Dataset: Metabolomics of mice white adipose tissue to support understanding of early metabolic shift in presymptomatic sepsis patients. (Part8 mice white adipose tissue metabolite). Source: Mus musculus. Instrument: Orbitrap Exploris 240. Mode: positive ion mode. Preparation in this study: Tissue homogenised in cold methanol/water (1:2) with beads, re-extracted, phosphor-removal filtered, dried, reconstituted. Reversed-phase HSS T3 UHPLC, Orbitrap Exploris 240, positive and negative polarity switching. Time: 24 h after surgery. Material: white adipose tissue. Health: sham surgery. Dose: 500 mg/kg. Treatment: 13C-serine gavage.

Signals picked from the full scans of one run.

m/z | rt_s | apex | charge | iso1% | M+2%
815.433 | 415 | 4.8e5 | - | - | -
807.094 | 415 | 4.5e5 | - | - | -
807.016 | 415 | 4.3e5 | - | - | -
749.447 | 415 | 4.1e5 | - | - | -
241.068 | 415 | 3.7e5 | - | - | -
807.248 | 415 | 2.9e5 | - | - | -
211.133 | 415 | 2.2e5 | - | - | -
865.156 | 415 | 1.4e5 | - | - | -
237.170 | 415 | 1.4e5 | - | - | -
136.022 | 415 | 1.2e5 | - | - | -
234.134 | 416 | 6.4e5 | - | - | -
696.439 | 416 | 5.1e5 | - | - | -
348.722 | 416 | 5.1e5 | - | - | -
357.236 | 416 | 4.9e5 | - | - | -
749.587 | 416 | 2.9e5 | - | - | -
802.925 | 416 | 2.9e5 | - | - | -
239.089 | 416 | 2.7e5 | - | - | -
749.730 | 416 | 2.5e5 | - | - | -
910.127 | 416 | 2.3e5 | - | - | -
502.786 | 416 | 6.8e5 | 2 | 49 | -
798.442 | 416 | 4.6e5 | - | - | -
784.751 | 416 | 4.1e5 | 3 | 134 | -
798.191 | 416 | 3.0e5 | - | - | -
72.081 | 416 | 1.3e5 | - | - | -
85.065 | 416 | 1.1e5 | - | - | -
158.096 | 416 | 1.0e5 | - | - | -
812.755 | 417 | 6.5e5 | - | - | -
408.251 | 417 | 4.1e5 | - | - | -
847.474 | 417 | 3.7e5 | - | - | -
813.089 | 417 | 3.7e5 | - | - | -
805.049 | 417 | 3.6e5 | - | - | -
766.906 | 417 | 3.2e5 | - | - | -
87.044 | 417 | 2.9e5 | - | - | -
847.418 | 417 | 2.2e5 | - | - | -
332.218 | 417 | 1.5e5 | - | - | -
130.086 | 417 | 1.5e5 | - | - | -
498.804 | 418 | 6.9e5 | 2 | 65 | -
379.249 | 418 | 6.6e5 | - | - | -
227.175 | 418 | 4.3e5 | - | - | -
294.179 | 418 | 4.0e5 | - | - | -
370.736 | 418 | 3.2e5 | - | - | -
272.197 | 418 | 2.9e5 | - | - | -
805.150 | 418 | 2.8e5 | - | - | -
201.112 | 418 | 2.3e5 | - | - | -
453.344 | 418 | 4.0e5 | - | - | -
115.075 | 418 | 3.3e5 | - | - | -
182.190 | 418 | 3.1e5 | - | - | -
231.135 | 419 | 6.4e5 | - | - | -
673.177 | 419 | 5.9e5 | - | - | -
672.976 | 419 | 5.0e5 | - | - | -
673.378 | 419 | 4.3e5 | - | - | -
430.265 | 419 | 3.9e5 | - | - | -
179.070 | 419 | 2.8e5 | - | - | -
933.405 | 419 | 2.1e5 | - | - | -
933.463 | 419 | 1.8e5 | - | - | -
283.175 | 419 | 1.1e5 | - | - | -
401.262 | 420 | 8.0e5 | 2 | 34 | -
392.749 | 420 | 2.1e5 | - | - | -
536.343 | 420 | 8.1e4 | - | - | -
196.094 | 420 | 5.9e5 | - | - | -
826.852 | 420 | 5.1e5 | - | - | -
763.403 | 420 | 4.5e5 | - | - | -
763.249 | 420 | 4.4e5 | - | - | -
826.935 | 420 | 4.1e5 | - | - | -
763.479 | 420 | 3.6e5 | - | - | -
826.686 | 420 | 3.1e5 | 3 | 120 | -
826.768 | 420 | 2.9e5 | 3 | 79 | -
763.324 | 420 | 2.5e5 | - | - | -
685.056 | 420 | 2.4e5 | 3 | 67 | -
763.631 | 420 | 2.3e5 | - | - | -
99.080 | 420 | 2.1e5 | - | - | -
281.196 | 420 | 1.9e5 | - | - | -
827.267 | 420 | 1.4e5 | - | - | -
155.070 | 420 | 1.2e5 | - | - | -
203.086 | 420 | 1.1e5 | - | - | -
187.133 | 420 | 9.6e4 | - | - | -
156.102 | 420 | 7.4e4 | - | - | -
283.263 | 420 | 6.8e4 | - | - | -
417.250 | 421 | 5.7e5 | - | - | -
299.110 | 421 | 5.3e5 | - | - | -
241.105 | 421 | 4.5e5 | - | - | -
277.128 | 421 | 3.8e5 | - | - | -
760.824 | 421 | 3.4e5 | - | - | -
763.555 | 421 | 3.2e5 | - | - | -
195.099 | 421 | 3.0e5 | - | - | -
197.078 | 421 | 2.6e5 | - | - | -
843.112 | 421 | 1.9e5 | 3 | 120 | -
157.086 | 421 | 1.9e5 | - | - | -
902.202 | 421 | 1.6e5 | - | - | -
708.802 | 421 | 1.6e5 | - | - | -
535.344 | 421 | 1.4e5 | 2 | 66 | -
578.040 | 421 | 1.2e5 | - | - | -
102.128 | 421 | 9.9e4 | - | - | -
189.112 | 421 | 9.2e4 | - | - | -
139.075 | 421 | 8.9e4 | - | - | -
795.431 | 422 | 8.0e5 | - | - | -
696.505 | 422 | 6.4e5 | - | - | -
696.380 | 422 | 6.3e5 | - | - | -
696.254 | 422 | 6.3e5 | - | - | -
796.147 | 422 | 5.0e5 | - | - | -
227.212 | 422 | 5.0e5 | - | - | -
796.290 | 422 | 4.3e5 | - | - | -
788.914 | 422 | 4.2e5 | - | - | -
928.001 | 422 | 3.9e5 | 3 | 104 | -
696.129 | 422 | 3.5e5 | 2 | 104 | -
788.747 | 422 | 3.2e5 | 3 | 96 | -
927.834 | 422 | 3.0e5 | 3 | 161 | -
795.289 | 422 | 2.8e5 | - | - | -
789.250 | 422 | 2.1e5 | - | - | -
818.306 | 422 | 1.9e5 | - | - | -
111.092 | 422 | 1.7e5 | - | - | -
97.065 | 422 | 1.4e5 | - | - | -
90.091 | 422 | 6.6e4 | - | - | -
131.049 | 422 | 4.7e5 | - | - | -
474.291 | 422 | 3.3e5 | 2 | 41 | -
779.246 | 422 | 3.2e5 | - | - | -
779.152 | 422 | 3.2e5 | - | - | -
212.176 | 422 | 3.1e5 | - | - | -
636.342 | 422 | 3.0e5 | - | - | -
116.107 | 422 | 3.0e5 | - | - | -
779.340 | 422 | 2.7e5 | - | - | -
636.090 | 422 | 2.7e5 | - | - | -
230.139 | 422 | 2.3e5 | - | - | -
861.165 | 422 | 2.1e5 | - | - | -
779.389 | 422 | 2.0e5 | - | - | -
818.205 | 422 | 1.9e5 | - | - | -
818.008 | 422 | 1.1e5 | - | - | -
231.159 | 422 | 1.1e5 | - | - | -
144.065 | 422 | 9.8e4 | - | - | -
131.961 | 422 | 8.6e4 | - | - | -
72.044 | 422 | 8.0e4 | - | - | -
811.872 | 423 | 3.9e5 | - | - | -
266.223 | 423 | 2.3e5 | - | - | -
376.226 | 423 | 2.2e5 | - | - | -
169.122 | 423 | 1.7e5 | - | - | -
99.044 | 423 | 1.4e5 | - | - | -
743.872 | 423 | 1.1e5 | - | - | -
249.170 | 423 | 1.1e5 | - | - | -
278.888 | 423 | 8.5e4 | - | - | -
159.102 | 423 | 8.2e4 | - | - | -
203.121 | 424 | 6.1e5 | - | - | -
364.233 | 424 | 5.4e5 | - | - | -
811.730 | 424 | 4.5e5 | - | - | -
710.389 | 424 | 3.4e5 | - | - | -
741.413 | 424 | 3.4e5 | - | - | -
111.117 | 424 | 3.3e5 | - | - | -
141.091 | 424 | 2.9e5 | - | - | -
158.118 | 424 | 2.8e5 | - | - | -
710.515 | 424 | 2.7e5 | - | - | -
213.110 | 424 | 2.6e5 | - | - | -
69.070 | 424 | 2.6e5 | - | - | -
710.639 | 424 | 2.3e5 | - | - | -
166.123 | 424 | 2.3e5 | - | - | -
297.144 | 424 | 2.0e5 | - | - | -
225.110 | 424 | 2.0e5 | - | - | -
812.157 | 424 | 1.9e5 | - | - | -
811.587 | 424 | 1.8e5 | - | - | -
181.084 | 424 | 1.6e5 | - | - | -
947.017 | 424 | 1.4e5 | - | - | -
213.160 | 424 | 1.0e5 | - | - | -
221.138 | 424 | 9.7e4 | - | - | -
583.657 | 424 | 9.5e4 | 3 | 102 | -
271.115 | 424 | 9.5e4 | - | - | -
128.071 | 424 | 7.7e4 | - | - | -
811.437 | 424 | 7.3e4 | - | - | -
617.328 | 424 | 8.0e5 | 2 | 59 | -
453.344 | 424 | 3.9e5 | - | - | -
707.638 | 424 | 3.6e5 | - | - | -
741.662 | 424 | 3.1e5 | - | - | -
344.255 | 424 | 2.5e5 | - | - | -
707.386 | 424 | 2.1e5 | - | - | -
197.117 | 424 | 1.4e5 | - | - | -
342.249 | 424 | 1.1e5 | - | - | -
83.085 | 424 | 8.6e4 | - | - | -
333.300 | 424 | 7.6e4 | - | - | -
325.222 | 425 | 6.0e5 | 1 | 14 | -
602.295 | 425 | 2.8e5 | 2 | 93 | -
165.091 | 425 | 2.4e5 | - | - | -
689.373 | 425 | 2.3e5 | - | - | -
347.204 | 425 | 1.4e5 | - | - | -
856.118 | 425 | 1.2e5 | 3 | 132 | -
489.315 | 426 | 8.0e5 | 2 | 55 | -
506.829 | 426 | 4.2e5 | - | - | -
769.243 | 426 | 1.7e5 | - | - | -
199.133 | 426 | 1.1e5 | - | - | -
719.055 | 426 | 1.1e5 | - | - | -
236.072 | 426 | 8.2e4 | - | - | -
97.101 | 426 | 6.9e4 | - | - | -
263.149 | 426 | 6.3e5 | - | - | -
702.390 | 426 | 2.1e5 | - | - | -
181.122 | 426 | 1.6e5 | - | - | -
769.059 | 426 | 9.9e4 | - | - | -
245.138 | 427 | 7.0e5 | - | - | -
285.131 | 427 | 5.9e5 | - | - | -
620.009 | 427 | 5.9e5 | 3 | 85 | -
88.021 | 427 | 5.1e5 | - | - | -
167.107 | 427 | 5.0e5 | - | - | -
207.099 | 427 | 2.3e5 | - | - | -
859.726 | 427 | 2.3e5 | - | - | -
186.112 | 427 | 2.1e5 | - | - | -
